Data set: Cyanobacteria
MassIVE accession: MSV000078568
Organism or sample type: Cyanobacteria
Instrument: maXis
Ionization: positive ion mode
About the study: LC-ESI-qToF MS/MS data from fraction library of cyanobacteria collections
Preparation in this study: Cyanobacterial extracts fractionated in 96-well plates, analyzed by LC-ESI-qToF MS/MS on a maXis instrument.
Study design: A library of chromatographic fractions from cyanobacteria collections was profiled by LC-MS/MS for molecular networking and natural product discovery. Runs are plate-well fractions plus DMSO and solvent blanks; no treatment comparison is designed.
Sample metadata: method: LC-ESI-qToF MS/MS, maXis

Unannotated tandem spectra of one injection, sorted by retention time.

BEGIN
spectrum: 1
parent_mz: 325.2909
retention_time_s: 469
m/e | Relative intensity
111.0805 | 51
137.1337 | 55
205.1996 | 50
221.1172 | 47
240.2377 | 46
245.1074 | 46
250.1739 | 49
255.9762 | 47
259.1569 | 45
285.2748 | 62
286.3128 | 100
294.2417 | 50
294.7368 | 49
318.2079 | 50
END

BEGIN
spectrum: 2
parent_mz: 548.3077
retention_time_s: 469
m/e | Relative intensity
125.0617 | 41
243.1425 | 39
280.1270 | 41
309.3433 | 42
331.2125 | 41
390.2803 | 41
415.2686 | 40
435.1804 | 47
443.7400 | 40
505.0877 | 42
510.3785 | 40
527.0054 | 36
545.3565 | 100
546.3690 | 48
END

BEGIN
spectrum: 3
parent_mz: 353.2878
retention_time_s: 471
m/e | Relative intensity
109.0991 | 59
142.1615 | 65
194.1697 | 39
195.1192 | 39
210.0913 | 40
210.1886 | 41
212.2021 | 41
228.1975 | 46
307.2819 | 39
335.2928 | 100
336.2585 | 59
336.2958 | 57
351.2027 | 52
351.2467 | 58
END

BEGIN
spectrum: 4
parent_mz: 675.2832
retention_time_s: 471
m/e | Relative intensity
107.9777 | 77
199.0777 | 70
200.1234 | 71
207.0995 | 73
247.1306 | 83
287.0399 | 68
341.2315 | 76
355.1923 | 71
367.2388 | 100
374.2932 | 77
396.1794 | 68
412.7785 | 80
559.8999 | 77
673.1519 | 70
END

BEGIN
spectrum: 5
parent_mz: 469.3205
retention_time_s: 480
m/e | Relative intensity
199.0804 | 12
210.0624 | 13
235.1299 | 19
271.1088 | 13
306.2085 | 12
343.2266 | 18
350.2630 | 12
354.2688 | 22
433.9319 | 12
436.2541 | 12
438.1826 | 12
466.5334 | 100
467.3224 | 27
467.5329 | 98
END

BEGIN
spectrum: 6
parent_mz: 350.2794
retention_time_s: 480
m/e | Relative intensity
95.1187 | 36
209.1118 | 37
231.1407 | 53
233.8289 | 31
249.1452 | 100
263.2347 | 42
280.2640 | 68
281.2706 | 34
291.1927 | 31
295.1967 | 68
311.9808 | 33
313.2801 | 36
339.2055 | 28
343.1750 | 28
END

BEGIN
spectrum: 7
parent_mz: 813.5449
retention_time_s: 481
m/e | Relative intensity
249.1207 | 33
299.1043 | 30
315.1097 | 32
373.1415 | 29
385.1073 | 32
429.1705 | 32
445.1622 | 100
457.1677 | 57
469.1620 | 56
481.2913 | 37
483.2213 | 33
525.2692 | 33
599.3006 | 48
683.3434 | 42
END

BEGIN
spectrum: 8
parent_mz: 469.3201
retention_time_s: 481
m/e | Relative intensity
169.0244 | 14
173.0449 | 15
181.0805 | 17
207.0939 | 16
219.1069 | 17
219.1363 | 14
343.2208 | 22
373.1523 | 16
451.1355 | 14
457.1485 | 15
466.5356 | 62
467.2506 | 17
467.5363 | 100
467.8036 | 15
END

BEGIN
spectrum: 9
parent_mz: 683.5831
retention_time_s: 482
m/e | Relative intensity
218.1360 | 4
232.1463 | 4
235.1361 | 7
249.1478 | 6
282.1056 | 4
325.2212 | 4
331.1836 | 4
343.1936 | 5
351.2503 | 13
352.2554 | 7
353.2672 | 100
354.2687 | 25
355.2668 | 4
515.8959 | 4
END

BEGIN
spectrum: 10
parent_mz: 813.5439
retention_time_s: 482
m/e | Relative intensity
184.0326 | 57
226.9527 | 68
353.2633 | 86
445.1652 | 77
469.1699 | 100
469.2843 | 62
472.2486 | 53
481.2870 | 74
482.3033 | 58
483.2307 | 63
529.2203 | 68
530.2367 | 57
625.3584 | 95
684.3646 | 63
END

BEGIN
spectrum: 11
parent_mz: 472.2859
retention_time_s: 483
m/e | Relative intensity
147.8396 | 31
164.8927 | 25
173.0607 | 27
271.0893 | 27
288.0658 | 26
348.7566 | 31
357.2205 | 26
382.1934 | 29
395.3127 | 30
424.8813 | 26
435.1226 | 25
436.2734 | 42
469.2969 | 100
470.2924 | 45
END

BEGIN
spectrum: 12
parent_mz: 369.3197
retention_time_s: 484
m/e | Relative intensity
98.9764 | 44
115.0733 | 45
143.0070 | 49
153.1611 | 47
184.9868 | 49
207.0339 | 60
213.0872 | 42
222.1483 | 44
253.0749 | 60
326.2162 | 55
327.2319 | 100
338.2463 | 49
340.9782 | 54
367.2343 | 71
END

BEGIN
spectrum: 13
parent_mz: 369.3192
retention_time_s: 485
m/e | Relative intensity
116.0016 | 44
136.9940 | 44
152.9493 | 56
161.1428 | 58
194.1365 | 57
217.1467 | 46
259.1346 | 45
263.0218 | 45
277.1710 | 45
313.1780 | 54
321.1325 | 45
327.2285 | 67
350.2334 | 52
367.2288 | 100
END

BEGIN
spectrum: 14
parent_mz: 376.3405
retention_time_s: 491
m/e | Relative intensity
135.1162 | 71
157.1239 | 68
185.1362 | 64
233.1872 | 67
235.2044 | 62
281.2467 | 62
284.9030 | 100
301.1907 | 80
302.2483 | 64
309.1914 | 71
365.7780 | 70
373.2251 | 68
373.6866 | 76
374.3004 | 88
END

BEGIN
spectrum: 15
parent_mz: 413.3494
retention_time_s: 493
m/e | Relative intensity
109.1033 | 72
140.9583 | 56
145.0989 | 57
159.0805 | 53
187.0573 | 66
232.9321 | 59
272.0860 | 56
293.0993 | 62
335.6708 | 61
345.2350 | 100
354.7123 | 61
365.6600 | 56
383.1624 | 56
411.3163 | 71
END

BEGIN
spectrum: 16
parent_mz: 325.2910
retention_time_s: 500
m/e | Relative intensity
113.0924 | 54
129.0947 | 62
142.8331 | 54
160.1364 | 70
209.9643 | 74
218.1505 | 64
259.2017 | 55
282.9081 | 58
285.2793 | 57
286.3124 | 100
296.9203 | 54
313.6841 | 63
314.7635 | 63
323.0285 | 65
END

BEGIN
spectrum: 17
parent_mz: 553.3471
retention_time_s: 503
m/e | Relative intensity
160.9684 | 33
199.0326 | 37
231.0741 | 33
318.2007 | 36
384.2326 | 33
438.2533 | 33
438.8246 | 33
481.9783 | 41
517.2795 | 39
536.9875 | 37
538.5056 | 36
551.1279 | 35
551.3550 | 100
551.8210 | 33
END

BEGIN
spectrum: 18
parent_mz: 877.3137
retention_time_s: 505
m/e | Relative intensity
179.0326 | 41
226.9497 | 92
251.1159 | 44
313.0890 | 40
314.0192 | 48
553.2601 | 100
574.8394 | 38
592.2736 | 48
610.3662 | 38
629.1104 | 40
820.2122 | 44
857.3203 | 64
858.3032 | 42
859.2996 | 40
END

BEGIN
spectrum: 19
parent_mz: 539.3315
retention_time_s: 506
m/e | Relative intensity
143.0830 | 66
213.1626 | 73
251.0591 | 64
255.1759 | 64
283.0780 | 62
304.2964 | 81
312.9731 | 76
332.6772 | 62
354.8174 | 100
422.8737 | 76
436.1690 | 66
480.9917 | 77
484.2178 | 65
536.6143 | 65
END

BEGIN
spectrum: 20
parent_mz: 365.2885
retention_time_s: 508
m/e | Relative intensity
137.0602 | 3
149.0928 | 6
193.1192 | 5
222.1588 | 8
234.1578 | 4
237.1505 | 3
251.1617 | 7
263.1619 | 100
264.1656 | 17
277.1775 | 4
347.2567 | 14
348.2555 | 4
363.2456 | 4
363.2835 | 4
END

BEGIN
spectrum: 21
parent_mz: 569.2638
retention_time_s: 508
m/e | Relative intensity
211.0470 | 80
226.9573 | 74
231.0651 | 72
267.1556 | 85
346.1304 | 83
400.2296 | 89
435.1057 | 100
480.8695 | 72
494.5712 | 72
494.8810 | 94
528.5003 | 69
529.9972 | 78
541.0394 | 70
567.3615 | 85
END

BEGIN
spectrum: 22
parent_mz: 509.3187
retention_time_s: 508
m/e | Relative intensity
135.0839 | 67
149.1367 | 64
171.0691 | 86
192.0792 | 63
245.0638 | 64
275.0844 | 63
312.7651 | 69
313.1734 | 63
336.1194 | 71
341.1667 | 100
448.3882 | 66
474.8147 | 66
507.3292 | 90
507.8015 | 63
END

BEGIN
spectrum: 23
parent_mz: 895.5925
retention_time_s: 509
m/e | Relative intensity
145.1062 | 9
203.0787 | 9
219.1775 | 9
223.2023 | 8
226.9548 | 16
415.7959 | 8
499.3377 | 8
550.6487 | 9
553.2560 | 100
553.4070 | 8
553.8799 | 11
554.2599 | 46
555.2613 | 11
569.2234 | 11
END

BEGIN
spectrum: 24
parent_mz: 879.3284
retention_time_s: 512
m/e | Relative intensity
212.1123 | 32
226.9530 | 100
235.1301 | 38
347.2531 | 34
349.2137 | 33
420.3489 | 33
424.2786 | 46
494.2705 | 32
658.5750 | 35
804.8468 | 34
815.3982 | 41
825.5551 | 34
829.5965 | 32
855.2097 | 32
END

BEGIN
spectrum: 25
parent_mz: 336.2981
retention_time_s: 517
m/e | Relative intensity
96.1346 | 92
107.9696 | 80
131.0011 | 69
149.0175 | 85
187.1331 | 74
187.2401 | 80
205.1441 | 80
244.1213 | 74
312.1149 | 74
315.1420 | 72
320.2955 | 90
322.1822 | 85
333.7020 | 100
334.2439 | 82
END

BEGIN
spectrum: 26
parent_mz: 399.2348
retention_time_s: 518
m/e | Relative intensity
143.0856 | 31
156.1414 | 44
235.1266 | 41
243.0820 | 49
281.2097 | 38
284.2959 | 31
299.2230 | 39
339.2853 | 52
355.2485 | 100
364.3646 | 47
377.1532 | 30
379.2313 | 30
396.3210 | 35
396.7504 | 32
END

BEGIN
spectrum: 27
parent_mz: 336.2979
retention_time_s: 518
m/e | Relative intensity
131.0041 | 80
152.9470 | 57
184.1704 | 100
205.1372 | 79
206.1502 | 76
260.2829 | 70
281.0440 | 60
281.2148 | 56
301.2533 | 60
317.3058 | 51
333.1786 | 80
334.3066 | 67
END

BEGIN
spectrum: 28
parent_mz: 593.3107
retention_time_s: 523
m/e | Relative intensity
151.1118 | 42
263.1222 | 42
275.1608 | 45
292.1433 | 42
336.6930 | 53
373.3489 | 52
413.1148 | 45
446.2342 | 54
505.2195 | 49
533.2522 | 100
534.2471 | 71
559.3947 | 42
578.2469 | 43
591.4175 | 76
END

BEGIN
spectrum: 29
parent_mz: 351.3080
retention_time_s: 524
m/e | Relative intensity
120.0920 | 18
123.0782 | 18
128.0638 | 19
137.1293 | 20
175.0403 | 18
220.9283 | 21
276.2081 | 21
288.1813 | 18
294.2933 | 18
301.2292 | 19
333.2778 | 25
333.8692 | 19
349.1827 | 100
349.2600 | 18
END

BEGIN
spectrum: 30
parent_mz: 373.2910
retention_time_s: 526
m/e | Relative intensity
158.9276 | 76
167.0126 | 66
186.9977 | 73
198.1243 | 68
251.1791 | 69
255.0254 | 76
286.0330 | 74
305.1476 | 61
311.1907 | 73
333.9744 | 74
370.3096 | 71
371.1628 | 100
371.3057 | 68
371.3825 | 61
END
